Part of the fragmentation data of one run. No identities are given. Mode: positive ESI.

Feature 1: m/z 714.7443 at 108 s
[122.9245, 100%]
[190.9117, 41%]
[206.8857, 37%]
[242.9243, 7%]
[258.8988, 71%]
[274.8727, 96%]
[290.8462, 8%]
[342.8605, 8%]
[410.8485, 5%]

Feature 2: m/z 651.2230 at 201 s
[58.9485, 5%]
[65.9548, 6%]
[81.9068, 7%]
[88.9073, 6%]
[180.9187, 7%]
[236.0038, 7%]
[261.0540, 45%]
[269.8009, 6%]
[279.0655, 17%]
[316.0603, 13%]
[337.2956, 15%]
[337.3367, 13%]
[392.8391, 8%]
[402.1105, 21%]
[427.8013, 9%]
[430.1056, 19%]
[447.1324, 100%]
[488.4474, 7%]
[562.3494, 7%]

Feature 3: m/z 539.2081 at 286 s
[137.0594, 15%]
[255.2304, 12%]
[312.1317, 7%]
[337.2802, 10%]
[337.3160, 10%]
[381.8036, 6%]
[396.4153, 5%]
[398.4630, 6%]
[495.2169, 17%]
[535.7612, 5%]
[539.2089, 100%]

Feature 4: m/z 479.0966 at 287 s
[83.0497, 5%]
[104.9929, 5%]
[111.0442, 4%]
[137.0231, 8%]
[161.0235, 10%]
[163.0386, 49%]
[165.0000, 5%]
[173.0232, 16%]
[198.0261, 4%]
[295.0597, 38%]
[297.0767, 6%]
[323.0542, 100%]
[353.1550, 6%]

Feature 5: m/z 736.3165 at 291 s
[153.0544, 4%]
[297.1118, 30%]
[311.1263, 6%]
[329.1378, 100%]
[341.1375, 11%]
[359.1470, 9%]
[474.1552, 4%]

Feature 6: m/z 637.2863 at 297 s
[122.0601, 6%]
[138.0913, 10%]
[149.8820, 6%]
[164.0704, 44%]
[166.0138, 6%]
[174.2025, 6%]
[181.0970, 29%]
[191.0819, 23%]
[245.0922, 7%]
[248.0930, 8%]
[261.0869, 10%]
[263.1024, 13%]
[287.1040, 18%]
[289.0827, 11%]
[301.1198, 7%]
[305.1126, 100%]
[307.1286, 15%]
[313.0826, 10%]
[333.1075, 12%]
[372.1608, 8%]
[398.1711, 9%]
[424.1861, 13%]
[426.2038, 42%]
[434.1725, 12%]
[438.2033, 20%]
[444.2119, 37%]
[450.1628, 14%]
[452.1815, 86%]
[468.1771, 14%]
[470.1939, 28%]
[482.1945, 9%]
[543.2642, 7%]
[571.2493, 8%]
[589.2652, 69%]
[607.2746, 26%]
[619.2819, 11%]

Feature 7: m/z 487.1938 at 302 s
[56.8924, 2%]
[120.8825, 3%]
[147.0859, 3%]
[225.9330, 3%]
[337.3266, 10%]
[337.3693, 4%]
[412.1472, 12%]
[487.1924, 100%]

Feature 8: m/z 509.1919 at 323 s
[56.9828, 6%]
[144.0807, 28%]
[210.1273, 100%]
[235.0961, 15%]
[268.1319, 10%]
[279.0861, 15%]
[285.1589, 12%]
[355.0169, 7%]
[373.1585, 16%]
[392.1834, 18%]
[436.1754, 18%]
[492.1606, 11%]
[509.1872, 14%]

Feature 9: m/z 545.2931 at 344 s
[63.0601, 2%]
[271.0413, 6%]
[289.0518, 3%]
[292.9653, 3%]
[293.2731, 3%]
[297.2396, 13%]
[459.2949, 9%]
[501.3017, 36%]
[545.2924, 100%]

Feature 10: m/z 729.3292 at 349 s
[90.8626, 5%]
[267.1206, 8%]
[485.1984, 29%]
[516.3948, 6%]
[585.6650, 5%]
[703.0187, 6%]
[729.3292, 100%]

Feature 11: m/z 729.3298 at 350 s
[274.2552, 4%]
[322.8777, 5%]
[349.6844, 4%]
[413.9643, 5%]
[485.1996, 24%]
[729.3290, 100%]

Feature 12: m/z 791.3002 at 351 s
[95.0816, 5%]
[107.0524, 6%]
[245.2054, 7%]
[329.1269, 28%]
[337.4107, 9%]
[347.1360, 100%]
[371.1379, 23%]
[389.1470, 55%]
[412.1614, 7%]
[415.1262, 18%]
[431.1582, 14%]
[599.8871, 8%]
[640.1185, 7%]
[745.7583, 13%]

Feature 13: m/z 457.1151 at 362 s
[81.0705, 5%]
[132.9586, 9%]
[174.9685, 100%]
[186.9693, 5%]
[192.9795, 6%]
[200.9477, 38%]
[216.9792, 15%]
[218.9578, 17%]
[230.9589, 6%]
[234.9902, 5%]
[242.9579, 19%]
[260.9687, 63%]
[278.9786, 13%]

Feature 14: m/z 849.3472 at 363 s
[104.9925, 23%]
[183.0259, 7%]
[321.1666, 100%]
[361.1590, 40%]
[403.1694, 70%]
[447.1594, 43%]

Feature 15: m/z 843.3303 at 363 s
[92.9779, 4%]
[173.0126, 8%]
[191.0228, 8%]
[219.0176, 7%]
[244.9974, 9%]
[271.0566, 4%]
[323.0284, 4%]
[355.1420, 60%]
[373.1529, 34%]
[397.1526, 100%]
[415.1610, 24%]
[441.1436, 36%]
[745.5649, 7%]
[746.0898, 5%]

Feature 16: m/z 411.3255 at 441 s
[69.0705, 7%]
[81.0703, 8%]
[83.0860, 53%]
[93.0702, 6%]
[95.0858, 20%]
[105.0703, 5%]
[107.0856, 19%]
[109.1014, 16%]
[119.0856, 22%]
[121.1010, 31%]
[123.1167, 5%]
[133.1014, 15%]
[135.1167, 21%]
[137.1320, 6%]
[147.1163, 8%]
[149.1324, 9%]
[153.0908, 8%]
[161.1322, 7%]
[163.1479, 39%]
[175.1478, 63%]
[177.1635, 100%]
[189.1635, 80%]
[191.1791, 33%]
[201.1631, 14%]
[203.1789, 23%]
[207.1738, 7%]
[213.1635, 9%]
[217.1945, 6%]
[235.1691, 25%]
[247.1685, 11%]
[283.2409, 6%]
[327.2318, 5%]
[329.2472, 8%]
[355.2628, 10%]
[365.3185, 21%]
[411.3203, 51%]

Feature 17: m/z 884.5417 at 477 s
[473.1971, 3%]
[474.2038, 4%]
[506.2295, 3%]
[517.2244, 4%]
[530.2297, 2%]
[533.2169, 16%]
[534.2237, 8%]
[545.2176, 32%]
[546.2207, 2%]
[547.2335, 16%]
[548.2362, 8%]
[562.2562, 8%]
[573.2130, 2%]
[574.2189, 4%]
[579.2574, 2%]
[605.2383, 36%]
[606.2451, 29%]
[607.2527, 13%]
[608.2565, 11%]
[852.5171, 7%]
[856.5517, 2%]
[884.5412, 100%]

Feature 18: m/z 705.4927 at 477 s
[163.1116, 6%]
[165.1272, 24%]
[177.1270, 5%]
[191.1427, 6%]
[261.2201, 16%]
[271.2062, 5%]
[287.2004, 9%]
[289.2156, 100%]
[291.2320, 5%]
[307.2260, 54%]
[345.2413, 5%]
[363.2519, 22%]
[381.2631, 6%]
[669.4688, 16%]

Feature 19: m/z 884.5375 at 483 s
[473.1947, 3%]
[474.2027, 3%]
[506.2317, 3%]
[517.2212, 2%]
[530.2294, 3%]
[533.2174, 17%]
[534.2249, 8%]
[545.2174, 30%]
[546.2238, 2%]
[547.2329, 18%]
[548.2368, 9%]
[562.2560, 6%]
[573.2120, 2%]
[574.2214, 4%]
[579.2551, 2%]
[605.2380, 32%]
[606.2449, 30%]
[607.2535, 14%]
[608.2583, 13%]
[852.5161, 6%]
[856.5345, 2%]
[884.5414, 100%]

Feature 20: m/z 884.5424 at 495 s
[473.1981, 3%]
[474.2032, 3%]
[500.2173, 1%]
[517.2264, 2%]
[530.2282, 2%]
[533.2175, 16%]
[534.2242, 8%]
[545.2171, 33%]
[546.2235, 3%]
[547.2337, 20%]
[548.2346, 10%]
[562.2558, 5%]
[573.2119, 2%]
[574.2197, 4%]
[579.2554, 1%]
[605.2379, 32%]
[606.2453, 31%]
[607.2536, 19%]
[608.2563, 16%]
[746.9335, 2%]
[852.5176, 5%]
[856.5391, 3%]
[857.5538, 2%]
[884.5412, 100%]

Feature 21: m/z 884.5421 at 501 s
[473.1953, 2%]
[474.2028, 4%]
[506.2297, 2%]
[517.2238, 3%]
[530.2268, 3%]
[533.2175, 16%]
[534.2252, 8%]
[545.2177, 29%]
[546.2218, 2%]
[547.2328, 20%]
[548.2361, 9%]
[562.2559, 6%]
[574.2192, 4%]
[579.2581, 2%]
[605.2378, 34%]
[606.2455, 30%]
[607.2532, 19%]
[608.2568, 13%]
[852.5159, 7%]
[856.5455, 2%]
[884.5412, 100%]

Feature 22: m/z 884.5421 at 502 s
[473.1959, 2%]
[474.2045, 2%]
[506.2305, 2%]
[517.2225, 2%]
[530.2297, 2%]
[533.2177, 14%]
[534.2230, 7%]
[545.2173, 27%]
[546.2220, 1%]
[547.2327, 15%]
[548.2363, 9%]
[562.2570, 5%]
[574.2178, 3%]
[579.2579, 2%]
[605.2385, 30%]
[606.2458, 24%]
[607.2526, 14%]
[608.2581, 12%]
[852.5194, 5%]
[856.5520, 2%]
[884.5414, 100%]

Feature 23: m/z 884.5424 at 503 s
[473.1960, 3%]
[474.2035, 3%]
[506.2298, 3%]
[517.2205, 3%]
[530.2336, 3%]
[533.2176, 20%]
[534.2256, 8%]
[545.2173, 35%]
[546.2236, 2%]
[547.2328, 17%]
[548.2357, 8%]
[562.2560, 6%]
[573.2122, 2%]
[574.2222, 4%]
[605.2385, 35%]
[606.2452, 31%]
[607.2524, 14%]
[608.2565, 12%]
[852.5173, 8%]
[856.5411, 2%]
[884.5410, 100%]

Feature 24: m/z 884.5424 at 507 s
[473.1962, 3%]
[474.2018, 4%]
[506.2291, 2%]
[517.2195, 4%]
[530.2302, 3%]
[533.2169, 17%]
[534.2249, 10%]
[545.2170, 34%]
[546.2257, 2%]
[547.2323, 15%]
[548.2358, 6%]
[562.2577, 7%]
[573.2113, 2%]
[574.2200, 3%]
[605.2382, 35%]
[606.2451, 29%]
[607.2527, 11%]
[608.2559, 10%]
[852.5133, 7%]
[856.5325, 2%]
[884.5416, 100%]

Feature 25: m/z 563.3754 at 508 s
[131.1060, 4%]
[177.0879, 100%]
[193.1191, 10%]
[207.0984, 98%]
[223.1296, 47%]
[253.1401, 61%]
[283.1505, 22%]
[329.1923, 12%]
[369.2233, 6%]

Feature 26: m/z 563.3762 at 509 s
[78.9159, 4%]
[81.9888, 4%]
[177.0882, 91%]
[193.1202, 14%]
[207.0984, 100%]
[223.1298, 52%]
[233.9388, 4%]
[253.1400, 70%]
[253.1615, 6%]
[283.1511, 19%]
[329.1940, 11%]
[337.7290, 5%]
[369.2235, 6%]
[403.2708, 5%]
[445.8472, 5%]
[532.5800, 5%]

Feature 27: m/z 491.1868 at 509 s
[103.8986, 5%]
[121.1008, 6%]
[135.1161, 6%]
[188.9238, 7%]
[208.9303, 10%]
[226.9398, 74%]
[244.9500, 23%]
[335.1638, 11%]
[337.1824, 19%]
[355.1928, 22%]
[417.1490, 33%]
[435.1590, 71%]
[471.1564, 17%]
[473.1747, 66%]
[482.7679, 8%]
[491.1837, 100%]

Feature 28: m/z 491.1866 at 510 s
[78.9369, 5%]
[208.9299, 8%]
[226.9399, 50%]
[244.9505, 18%]
[262.8680, 5%]
[337.1817, 23%]
[355.1923, 20%]
[415.1331, 8%]
[417.1488, 30%]
[435.1587, 49%]
[458.1766, 5%]
[471.1569, 10%]
[473.1732, 70%]
[489.1672, 9%]
[491.1849, 100%]

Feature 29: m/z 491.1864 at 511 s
[64.9802, 4%]
[77.9505, 5%]
[198.0351, 5%]
[208.9293, 6%]
[226.9401, 61%]
[244.9508, 26%]
[315.3304, 6%]
[335.1652, 6%]
[337.1807, 24%]
[355.1927, 23%]
[417.1485, 31%]
[435.1594, 46%]
[471.1595, 13%]
[473.1741, 78%]
[491.1845, 100%]

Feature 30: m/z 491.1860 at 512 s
[145.0877, 6%]
[208.9302, 7%]
[226.9398, 55%]
[244.9508, 28%]
[337.1816, 22%]
[351.7391, 9%]
[355.1911, 25%]
[366.7186, 7%]
[384.1716, 7%]
[415.1329, 7%]
[417.1477, 17%]
[435.1578, 57%]
[471.1593, 17%]
[473.1748, 73%]
[489.1697, 12%]
[491.1846, 100%]

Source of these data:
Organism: Pyrrosia lingua
Instrument: Orbitrap Fusion
Material: stem
Setting: botanical garden, adult live plants
Study: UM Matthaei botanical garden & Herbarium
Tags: Plant peptides
Accession: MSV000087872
